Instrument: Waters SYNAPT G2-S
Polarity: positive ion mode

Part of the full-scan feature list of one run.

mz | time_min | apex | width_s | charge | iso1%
503.105 | 5.23 | 1.6e3 | 68 | - | -
135.118 | 5.23 | 1.4e3 | 80 | - | -
286.090 | 5.23 | 1.2e3 | 35 | - | -
313.070 | 5.23 | 1.2e3 | 21 | - | -
560.307 | 5.32 | 7.9e3 | 30 | - | -
627.290 | 5.32 | 6.6e3 | 17 | - | -
568.262 | 5.32 | 2.1e3 | 21 | - | -
499.151 | 5.32 | 1.7e3 | 17 | - | -
327.200 | 5.32 | 1.1e3 | 42 | - | -
664.342 | 5.38 | 9.8e3 | 21 | 1 | 34
562.324 | 5.38 | 9.0e3 | 21 | - | -
760.218 | 5.38 | 8.7e3 | 198 | - | -
421.270 | 5.38 | 5.4e3 | 25 | - | -
688.344 | 5.38 | 4.7e3 | 21 | 1 | 45
544.265 | 5.38 | 4.6e3 | 17 | - | -
436.158 | 5.38 | 2.7e3 | 35 | - | -
258.170 | 5.38 | 2.5e3 | 46 | - | -
824.555 | 5.38 | 2.2e3 | 16 | - | -
416.300 | 5.38 | 1.6e3 | 33 | - | -
681.239 | 5.46 | 8.7e3 | 16 | - | -
317.063 | 5.46 | 8.3e3 | 16 | - | -
363.287 | 5.46 | 6.9e3 | 21 | - | -
155.011 | 5.46 | 6.1e3 | 21 | - | -
441.238 | 5.46 | 6.1e3 | 30 | - | -
335.073 | 5.46 | 5.9e3 | 16 | - | -
644.374 | 5.46 | 4.2e3 | 34 | 1 | 45
522.280 | 5.46 | 3.2e3 | 25 | - | -
203.179 | 5.46 | 2.3e3 | 30 | - | -
189.163 | 5.46 | 1.8e3 | 50 | - | -
702.294 | 5.46 | 1.7e3 | 47 | - | -
301.214 | 5.46 | 1.7e3 | 63 | - | -
584.266 | 5.46 | 1.2e3 | 33 | - | -
245.226 | 5.46 | 1.2e3 | 34 | - | -
642.360 | 5.52 | 3.5e3 | 42 | 1 | 57
536.236 | 5.52 | 2.9e3 | 12 | - | -
381.249 | 5.52 | 2.8e3 | 21 | - | -
640.344 | 5.52 | 2.3e3 | 21 | - | -
492.277 | 5.52 | 2.2e3 | 30 | 1 | 51
762.216 | 5.52 | 2.0e3 | 93 | - | -
618.280 | 5.52 | 1.9e3 | 16 | - | -
330.226 | 5.52 | 1.7e3 | 68 | - | -
406.377 | 5.52 | 1.5e3 | 38 | - | -
497.274 | 5.52 | 1.2e3 | 37 | - | -
305.183 | 5.52 | 9.7e2 | 37 | - | -
265.155 | 5.52 | 9.5e2 | 29 | - | -
616.343 | 5.58 | 8.2e3 | 16 | 1 | 35
327.289 | 5.58 | 3.5e3 | 16 | - | -
160.133 | 5.58 | 3.0e3 | 34 | - | -
135.092 | 5.58 | 3.0e3 | 12 | - | -
751.233 | 5.58 | 2.4e3 | 54 | - | -
173.092 | 5.58 | 2.2e3 | 21 | - | -
308.185 | 5.58 | 2.1e3 | 88 | - | -
224.128 | 5.58 | 1.7e3 | 88 | - | -
664.453 | 5.58 | 1.4e3 | 109 | - | -
206.118 | 5.58 | 9.6e2 | 26 | - | -
172.058 | 5.58 | 9.1e2 | 17 | - | -
374.252 | 5.67 | 8.6e3 | 21 | 1 | 20
305.303 | 5.67 | 8.0e3 | 254 | 1 | 15
217.166 | 5.67 | 7.2e3 | 14 | - | -
337.273 | 5.67 | 7.1e3 | 21 | - | -
579.291 | 5.67 | 4.8e3 | 17 | 1 | 24
633.354 | 5.67 | 4.7e3 | 21 | - | -
561.280 | 5.67 | 4.6e3 | 17 | - | -
263.139 | 5.67 | 3.9e3 | 38 | - | -
635.255 | 5.67 | 3.6e3 | 21 | - | -
230.248 | 5.67 | 3.5e3 | 109 | - | -
685.389 | 5.67 | 3.5e3 | 17 | - | -
361.365 | 5.67 | 2.8e3 | 216 | - | -
258.279 | 5.67 | 2.6e3 | 101 | - | -
249.134 | 5.67 | 2.3e3 | 54 | - | -
657.242 | 5.67 | 1.8e3 | 16 | - | -
439.289 | 5.67 | 1.4e3 | 50 | - | -
194.117 | 5.67 | 1.0e3 | 47 | - | -
184.169 | 5.67 | 1.0e3 | 50 | - | -
430.388 | 5.67 | 8.4e2 | 38 | - | -
125.107 | 5.73 | 4.6e3 | 12 | - | -
302.218 | 5.73 | 4.5e3 | 21 | - | -
649.212 | 5.73 | 4.4e3 | 12 | - | -
169.133 | 5.73 | 3.3e3 | 97 | - | -
323.196 | 5.73 | 2.5e3 | 85 | - | -
722.507 | 5.73 | 2.1e3 | 104 | - | -
372.237 | 5.73 | 1.9e3 | 38 | - | -
170.165 | 5.73 | 1.3e3 | 54 | - | -
371.226 | 5.73 | 1.2e3 | 52 | - | -
690.327 | 5.73 | 1.2e3 | 33 | - | -
368.424 | 5.73 | 9.7e2 | 84 | - | -
612.261 | 5.81 | 5.8e3 | 12 | - | -
166.086 | 5.81 | 2.8e3 | 26 | - | -
161.107 | 5.81 | 2.8e3 | 22 | - | -
309.217 | 5.81 | 2.7e3 | 71 | - | -
255.171 | 5.81 | 2.4e3 | 29 | - | -
521.178 | 5.81 | 2.1e3 | 26 | - | -
149.060 | 5.81 | 2.1e3 | 21 | - | -
322.212 | 5.81 | 2.1e3 | 80 | - | -
560.267 | 5.81 | 1.8e3 | 24 | - | -
626.158 | 5.81 | 1.8e3 | 22 | - | -
402.283 | 5.81 | 1.6e3 | 29 | - | -
648.334 | 5.81 | 1.3e3 | 54 | - | -
304.175 | 5.81 | 1.2e3 | 33 | - | -
133.086 | 5.81 | 1.2e3 | 42 | - | -
